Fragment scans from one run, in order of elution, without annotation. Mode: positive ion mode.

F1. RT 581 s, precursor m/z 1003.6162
202.957 5
226.949 9
288.930 6
322.861 5
400.803 6
401.289 5
456.836 6
484.848 5
509.246 5
524.813 5
583.286 4
599.260 5
627.243 7
629.253 6
642.281 6
659.283 100
660.289 41
661.281 10
662.275 5
702.117 5
818.210 4
867.784 5
874.192 4
938.321 5
949.915 5
953.213 4
968.791 4
1003.628 4

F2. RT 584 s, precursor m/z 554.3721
89.863 6
90.976 5
184.896 5
214.151 5
311.175 4
352.901 12
354.056 4
424.303 6
435.852 5
449.156 5
464.817 4
475.819 4
487.823 4
518.345 5
519.828 4
535.366 5
543.376 5
543.887 5
544.373 4
551.348 14
551.503 4
551.839 7
551.895 9
552.278 8
552.363 7
552.406 9
552.620 6
554.370 100

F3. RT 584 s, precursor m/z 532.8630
177.116 18
184.896 14
226.953 15
243.955 18
282.115 19
295.169 16
298.912 18
303.093 14
329.237 26
362.930 16
398.893 14
400.807 15
406.814 20
421.222 17
424.189 14
428.207 16
453.787 18
467.890 15
485.159 25
491.214 16
497.795 18
521.859 13
529.327 13
529.399 20
530.324 33
530.370 22
531.338 25
532.855 100

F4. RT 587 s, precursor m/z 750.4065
146.056 14
158.977 10
226.951 9
232.895 8
244.975 8
276.077 10
290.883 8
295.939 9
331.138 8
352.896 9
470.303 8
493.740 8
613.368 8
655.323 13
680.993 9
683.427 14
693.342 16
703.388 8
709.377 100
710.311 12
710.382 38
711.376 54
712.376 19
746.849 8
747.288 10
747.707 8
748.476 9
748.540 8

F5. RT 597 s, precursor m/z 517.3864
127.142 6
176.037 6
200.959 6
226.947 5
228.955 5
243.939 10
244.107 6
263.108 5
275.116 5
319.135 5
332.912 5
333.319 7
399.171 6
403.133 5
514.370 5
515.237 6
515.354 10
515.402 5
517.382 100

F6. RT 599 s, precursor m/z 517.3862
128.958 11
226.953 7
242.946 7
243.936 7
245.113 7
307.175 10
316.187 7
318.996 6
379.223 8
384.887 7
400.899 7
443.455 7
502.835 8
514.555 8
514.817 8
515.361 13
517.386 100

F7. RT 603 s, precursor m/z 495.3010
98.035 6
132.987 5
158.968 9
226.252 6
226.954 14
242.281 6
276.971 6
288.935 5
298.135 5
356.916 6
362.924 12
363.795 6
395.343 5
425.136 5
430.905 5
448.874 7
455.115 5
455.306 6
457.053 5
492.538 5
493.272 5
493.307 5
495.296 100

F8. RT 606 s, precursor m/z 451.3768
128.064 8
302.217 10
371.189 8
372.156 9
381.241 8
381.295 10
391.947 10
413.266 5
413.404 10
430.801 8
436.409 8
448.275 10
449.202 7
449.287 11
451.373 100

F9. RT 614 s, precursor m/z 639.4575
158.966 13
211.207 7
226.953 16
244.070 8
271.149 8
283.261 14
294.940 8
295.960 9
318.864 7
361.232 17
362.240 10
362.917 8
386.368 8
406.962 10
419.035 7
437.144 9
477.236 12
551.300 9
578.286 12
581.551 9
584.420 9
606.369 9
607.409 8
625.399 8
631.436 10
637.298 60
637.397 8
639.456 100

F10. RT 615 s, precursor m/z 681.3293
158.966 7
159.972 3
226.950 6
277.172 4
319.237 3
442.867 3
453.121 3
475.258 3
494.258 4
507.284 4
520.285 5
521.292 6
522.330 4
533.290 4
547.254 3
565.275 6
579.303 4
592.812 4
593.306 6
594.315 18
595.321 11
605.448 3
617.293 3
619.292 3
622.302 4
623.291 4
678.471 5
681.327 100

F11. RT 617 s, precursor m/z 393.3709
105.957 3
111.080 3
113.126 3
139.148 3
149.025 6
158.966 5
167.037 3
226.955 8
238.244 3
249.117 4
255.207 3
268.074 3
278.168 3
284.295 4
322.864 3
329.240 3
329.269 4
335.218 3
343.201 3
348.208 3
353.401 3
355.383 3
362.187 4
373.408 3
389.245 3
390.192 4
391.723 3
393.370 100

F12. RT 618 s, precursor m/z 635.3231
158.963 12
226.952 47
263.125 7
294.935 5
295.097 3
303.121 3
320.868 3
362.925 18
364.925 5
430.911 24
431.905 3
432.914 4
460.232 5
461.229 3
498.901 12
558.565 6
561.288 21
561.945 3
562.285 8
563.297 10
564.300 7
569.318 5
600.380 4
600.941 3
607.302 4
632.322 3
633.418 6
635.323 100

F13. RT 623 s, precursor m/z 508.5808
158.962 10
184.891 9
226.948 17
235.157 11
243.948 10
270.310 10
306.886 23
308.881 8
318.704 9
371.153 8
371.193 8
374.170 9
437.981 9
439.163 8
442.994 8
461.869 8
463.371 16
464.377 5
466.388 8
471.323 8
491.509 9
505.529 8
505.847 8
506.574 5
507.074 9
508.582 100

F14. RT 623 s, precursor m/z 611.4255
135.118 6
200.953 8
224.138 8
226.949 21
241.159 6
249.083 8
251.188 6
252.882 7
259.190 7
261.171 7
331.004 6
339.179 9
380.262 6
404.919 7
421.267 7
430.975 9
441.140 6
472.908 7
540.873 7
568.413 6
576.886 6
578.301 8
583.867 12
606.855 7
608.935 7
609.461 6
609.623 9
611.422 100

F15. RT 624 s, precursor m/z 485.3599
164.148 2
207.029 2
226.956 2
227.127 2
273.784 2
306.840 2
313.182 2
318.246 2
322.303 2
351.917 2
354.869 2
358.236 2
373.209 2
389.210 2
427.273 2
449.220 2
450.237 2
454.296 2
458.373 2
482.264 6
482.327 2
482.557 5
483.050 2
483.289 2
483.332 3
483.367 3
483.553 2
485.361 100

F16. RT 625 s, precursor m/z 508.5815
135.056 8
153.990 7
201.073 7
226.946 8
257.020 8
257.077 7
270.320 7
306.891 7
308.886 7
347.775 8
371.166 11
372.824 7
377.210 8
382.194 8
396.381 7
417.383 8
442.257 7
442.881 8
445.371 13
460.216 8
463.387 13
464.378 8
465.383 10
474.296 8
492.547 7
505.314 7
506.323 8
508.580 100

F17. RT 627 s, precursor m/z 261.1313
173.217 6
180.956 8
258.237 6
259.034 6
259.116 5
261.131 100

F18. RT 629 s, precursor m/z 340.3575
95.080 9
145.958 7
160.981 8
168.031 8
171.024 9
270.307 6
319.775 10
321.190 6
338.348 9
340.357 100

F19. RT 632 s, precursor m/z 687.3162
226.953 10
282.102 6
335.258 7
349.986 7
362.927 9
370.844 6
452.229 7
509.191 8
510.200 7
515.766 6
523.410 7
527.204 17
537.528 6
542.228 16
543.229 8
555.219 8
599.263 11
600.258 6
611.275 7
641.299 7
642.283 20
643.280 16
646.302 6
683.434 8
684.432 11
685.404 6
685.446 11
687.313 100

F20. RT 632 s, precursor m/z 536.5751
83.038 7
157.071 7
158.967 6
220.092 7
273.129 6
274.799 6
280.870 6
284.292 14
285.300 7
318.235 8
319.238 9
320.862 6
326.163 7
333.991 7
381.805 6
400.802 7
446.358 10
448.356 7
451.787 7
453.786 9
468.773 7
471.792 6
493.073 6
533.443 6
533.599 6
534.413 28
534.557 6
536.575 100

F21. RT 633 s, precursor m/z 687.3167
175.124 3
213.060 3
226.952 11
242.928 3
412.979 3
424.886 3
481.884 3
482.195 3
509.193 4
527.204 12
528.203 4
540.226 3
541.214 5
542.218 10
543.230 4
551.366 3
600.263 4
637.829 3
641.268 6
642.285 10
643.287 9
644.292 4
649.468 3
683.432 9
684.438 12
685.439 9
685.666 4
687.315 100

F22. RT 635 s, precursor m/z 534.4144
167.103 9
190.879 10
217.108 11
226.952 40
244.935 9
252.841 10
283.042 9
284.272 10
284.298 32
297.152 9
301.177 9
303.138 10
318.239 21
325.312 9
401.257 8
430.910 10
442.872 8
445.923 8
446.358 20
446.423 8
453.791 9
460.809 9
488.773 12
510.877 8
511.935 8
532.360 23
532.392 16
534.409 100

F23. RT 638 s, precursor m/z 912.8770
129.995 9
158.962 10
202.175 9
203.993 11
220.934 7
242.948 7
260.891 7
265.963 8
306.892 10
362.920 16
386.900 7
388.267 7
431.160 9
441.295 10
441.324 8
445.935 9
471.327 7
494.564 100
495.566 26
496.574 18
497.568 7
566.872 8
572.089 9
592.569 9
609.254 8
622.243 9
642.058 9
910.624 11

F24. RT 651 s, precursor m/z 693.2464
236.928 5
284.906 6
474.235 8
502.232 9
503.250 14
504.247 6
511.206 7
512.223 7
513.220 5
560.268 7
576.258 6
593.276 8
594.282 7
598.246 9
614.288 6
617.274 5
633.220 13
635.218 6
640.264 6
649.305 9
653.256 6
657.260 8
661.217 8
663.210 6
675.247 13
689.469 7
691.536 8
693.242 100

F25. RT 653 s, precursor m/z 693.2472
158.963 7
226.953 13
420.885 8
516.224 6
534.247 5
536.231 6
539.228 7
548.272 5
549.275 6
576.267 8
581.260 6
593.268 8
594.292 6
598.251 5
613.271 6
613.309 5
633.222 11
634.231 8
635.217 6
636.294 5
657.274 14
675.230 8
676.242 5
677.230 6
690.782 6
691.461 11
691.502 8
693.242 100

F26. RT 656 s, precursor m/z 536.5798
102.092 8
184.888 15
197.978 8
222.861 9
242.292 7
252.879 7
254.280 8
254.839 7
257.096 8
271.319 7
284.296 17
284.322 7
284.840 9
285.303 8
332.912 7
359.084 9
362.942 7
364.255 7
418.848 8
426.372 7
453.794 14
454.759 10
455.321 7
471.344 9
515.341 8
521.585 11
533.328 15
536.577 100

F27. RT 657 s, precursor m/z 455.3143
181.990 4
184.891 3
242.285 5
252.876 3
254.873 4
320.866 5
346.253 4
355.217 4
366.982 4
413.277 4
415.015 4
452.516 5
453.207 3
453.523 6
455.312 100

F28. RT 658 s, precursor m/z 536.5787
129.989 7
158.962 6
164.081 7
207.097 6
247.790 6
306.766 6
307.076 7
312.337 8
315.143 6
329.246 7
331.207 6
336.931 8
336.987 6
370.100 8
371.166 6
383.408 6
400.268 6
402.465 9
453.785 15
459.860 7
489.803 7
494.531 8
500.271 7
505.309 6
520.582 7
521.561 6
534.805 8
536.579 100

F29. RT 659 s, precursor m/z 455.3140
111.115 6
222.154 6
275.105 6
305.099 6
320.863 4
359.197 7
419.271 6
452.521 14
453.217 5
453.284 8
453.517 14
453.812 6
455.312 100

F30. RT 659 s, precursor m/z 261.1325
108.051 5
123.958 3
151.940 4
187.059 3
187.871 4
190.895 5
201.886 4
242.226 5
259.079 5
259.112 6
259.139 5
259.210 4
259.277 4
261.131 100

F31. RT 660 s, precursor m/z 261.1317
90.975 1
121.105 2
157.086 1
174.125 1
178.991 2
179.009 1
181.001 1
181.950 2
190.904 1
190.979 2
216.748 1
227.857 1
231.173 1
233.108 1
259.025 1
259.079 1
259.120 3
259.282 2
261.132 100

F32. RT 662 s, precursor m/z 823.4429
70.957 9
158.964 17
213.127 9
226.951 18
254.165 11
282.948 9
285.084 11
299.910 9
345.909 9
362.922 12
430.923 9
436.899 15
448.916 11
450.258 9
494.571 11
516.783 9
522.608 11
535.269 50
536.279 23
537.273 11
554.900 9
602.050 11
624.847 11
752.509 9
757.458 12
758.899 9
821.607 21
823.446 100

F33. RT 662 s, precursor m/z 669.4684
136.115 8
158.963 39
213.156 8
219.160 9
226.951 31
227.956 7
275.092 10
283.260 9
294.862 8
299.259 7
300.962 8
312.299 9
315.228 8
338.216 8
362.926 15
363.939 9
430.912 9
431.917 9
460.352 8
492.556 9
498.906 10
560.964 7
566.879 7
662.988 8
666.444 10
666.987 13
667.389 14
669.461 100

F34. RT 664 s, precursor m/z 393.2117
158.963 31
158.990 10
176.066 11
203.999 10
226.952 24
280.159 9
323.015 8
352.810 9
354.191 7
391.118 5
391.175 7
391.250 10
393.210 100

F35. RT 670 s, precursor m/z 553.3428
140.924 5
158.965 4
200.943 4
216.920 7
226.951 4
254.281 7
282.915 4
320.855 4
418.910 4
420.872 4
441.215 16
442.228 4
464.520 4
465.517 4
481.270 4
482.830 4
497.279 100
498.281 38
499.284 9
506.558 4
519.347 4
535.518 5
543.878 4
549.172 4
550.633 9
550.717 7
551.354 31
551.632 17

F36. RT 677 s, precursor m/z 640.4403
200.954 38
226.948 100
231.094 35
265.963 41
267.064 35
269.960 39
317.199 32
321.243 66
337.016 38
361.234 91
362.935 38
371.165 62
464.520 38
475.297 34
518.933 34
569.323 33
570.320 58
580.332 35
581.229 38
591.301 58
625.499 36
634.849 33
636.688 34
637.385 40
637.964 38
638.542 33
638.606 47
638.685 33

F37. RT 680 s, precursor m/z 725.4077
226.953 4
253.741 3
268.955 3
305.131 3
320.861 3
362.925 3
396.271 3
456.837 3
461.233 3
462.238 3
507.275 8
524.827 3
534.262 5
535.270 39
536.275 16
537.276 3
549.658 3
557.488 3
640.455 3
682.404 3
685.436 4
721.477 6
721.553 4
722.492 5
723.393 11
723.481 6
723.598 3
725.409 100

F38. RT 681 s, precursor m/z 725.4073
198.073 2
226.951 6
252.871 2
362.921 3
364.255 2
418.926 2
420.888 3
430.915 2
487.090 2
498.898 2
507.275 2
524.828 4
534.262 4
535.272 22
536.276 7
537.266 2
592.810 3
685.440 2
686.445 2
721.470 9
722.381 2
722.528 3
722.603 2
723.388 20
723.472 3
723.571 3
723.872 2
725.408 100

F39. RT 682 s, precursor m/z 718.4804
115.110 7
136.110 7
226.952 26
228.970 11
242.932 9
265.957 8
309.173 8
362.926 11
363.928 7
386.995 7
392.961 10
395.237 7
430.909 8
444.256 9
448.457 9
467.146 7
605.053 11
653.863 8
669.714 8
683.505 8
686.448 9
715.454 8
715.595 8
715.650 10
715.931 9
716.441 21
716.527 9
718.478 100

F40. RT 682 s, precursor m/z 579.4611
128.960 6
133.083 5
136.117 7
155.074 6
158.964 6
163.852 5
184.894 5
191.107 6
194.110 6
226.950 9
254.283 5
256.272 5
283.263 6
283.317 5
311.326 6
331.302 5
352.896 5
414.878 5
441.290 5
447.913 5
492.548 7
512.864 5
536.581 21
576.383 10
576.872 5
577.364 11
577.518 6
579.459 100

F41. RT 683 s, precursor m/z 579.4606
122.099 1
184.069 1
226.954 2
241.286 1
250.164 1
255.292 1
282.314 2
294.940 1
296.272 1
306.900 1
311.305 1
362.922 2
431.918 1
440.363 2
441.136 1
446.889 1
447.907 3
536.581 2
544.327 1
576.389 4
576.618 1
576.709 1
576.891 2
577.346 2
577.396 1
577.476 1
577.536 1
579.460 100

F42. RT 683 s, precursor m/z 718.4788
60.073 5
158.969 6
164.110 7
226.951 22
235.133 6
242.923 7
243.946 5
244.238 5
245.942 5
275.202 5
322.143 5
349.104 5
362.925 6
379.904 6
385.821 5
394.241 11
436.272 6
447.934 7
513.156 5
573.464 6
583.880 8
650.407 7
688.807 5
714.662 7
715.425 7
716.444 6
716.641 5
718.476 100

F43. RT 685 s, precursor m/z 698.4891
132.982 9
158.962 10
161.019 10
162.112 8
199.068 10
226.952 73
254.991 7
265.960 7
285.743 8
311.290 7
321.193 8
325.265 7
326.871 7
335.272 7
362.927 7
441.245 7
443.321 10
491.783 8
629.083 8
633.448 8
634.855 7
654.784 7
695.561 7
696.427 8
696.530 9
696.632 12
696.805 11
698.484 100

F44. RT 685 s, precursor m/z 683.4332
136.006 11
158.959 16
158.979 11
175.135 9
226.954 21
236.095 10
241.044 10
266.999 11
295.108 8
325.067 13
327.181 9
379.917 8
430.297 15
441.303 11
503.365 8
513.462 10
582.718 8
590.145 9
593.073 10
613.335 9
616.468 10
651.934 8
662.638 8
664.449 9
679.914 11
681.433 9
681.716 12
683.431 100

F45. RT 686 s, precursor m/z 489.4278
200.946 11
226.956 10
257.086 9
258.141 7
269.235 8
273.073 9
283.119 7
289.067 10
305.151 11
319.135 7
354.007 7
357.807 9
366.164 7
426.125 9
449.265 12
451.792 9
469.790 8
486.286 10
486.330 7
486.501 10
486.784 7
487.319 16
487.359 22
489.426 100

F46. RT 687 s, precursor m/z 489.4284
90.972 7
147.992 9
158.970 10
159.038 9
173.016 6
174.028 8
217.094 8
226.959 11
309.881 6
311.303 5
319.139 6
351.126 6
444.235 8
449.267 8
451.780 6
486.304 7
486.800 15
487.300 7
487.358 14
489.427 100

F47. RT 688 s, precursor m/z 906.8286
158.964 15
226.952 100
227.960 9
294.939 15
352.795 10
362.927 22
469.933 13
494.580 12
498.900 13
520.232 9
537.242 28
538.256 22
575.291 11
578.245 11
582.277 10
625.267 16
626.268 10
634.865 15
634.968 14
663.293 13
702.868 10
703.865 9
770.850 28
836.518 9
886.562 11
902.719 12
903.566 24
904.563 32

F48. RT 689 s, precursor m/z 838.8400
72.091 9
141.080 9
158.964 19
159.007 10
159.045 9
183.107 10
211.225 8
213.165 9
226.952 100
298.929 9
362.928 28
363.924 8
364.103 8
367.075 8
379.917 9
414.303 9
423.935 8
430.912 29
469.923 8
498.901 17
566.891 25
567.891 12
592.815 8
634.876 12
669.342 10
702.860 29
770.866 14
772.504 8

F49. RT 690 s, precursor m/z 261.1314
131.956 4
222.232 5
248.235 4
258.275 5
259.088 4
259.129 5
259.283 6
261.132 100

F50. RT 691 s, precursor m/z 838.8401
102.082 6
148.016 7
158.964 17
197.975 8
226.952 100
228.952 7
263.124 7
294.935 9
362.928 26
383.459 7
401.932 8
430.913 20
435.262 6
436.970 8
456.836 6
477.392 6
485.387 6
512.363 6
566.893 23
567.891 9
634.877 16
637.483 7
702.638 6
702.870 7
704.926 6
735.481 6
770.864 8
836.575 7

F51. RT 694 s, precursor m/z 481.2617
130.124 7
172.117 9
217.100 7
226.951 14
256.268 14
261.140 10
309.919 12
357.145 7
371.166 9
395.138 8
399.327 8
417.843 10
441.296 14
442.302 13
448.263 8
467.335 7
478.232 8
478.432 14
479.213 6
479.276 10
481.262 100

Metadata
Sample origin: Cyanobacteria
Mass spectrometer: maXis
Preparation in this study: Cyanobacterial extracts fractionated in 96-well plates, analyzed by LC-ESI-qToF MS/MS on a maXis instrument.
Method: LC-ESI-qToF MS/MS, maXis
Data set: Cyanobacteria
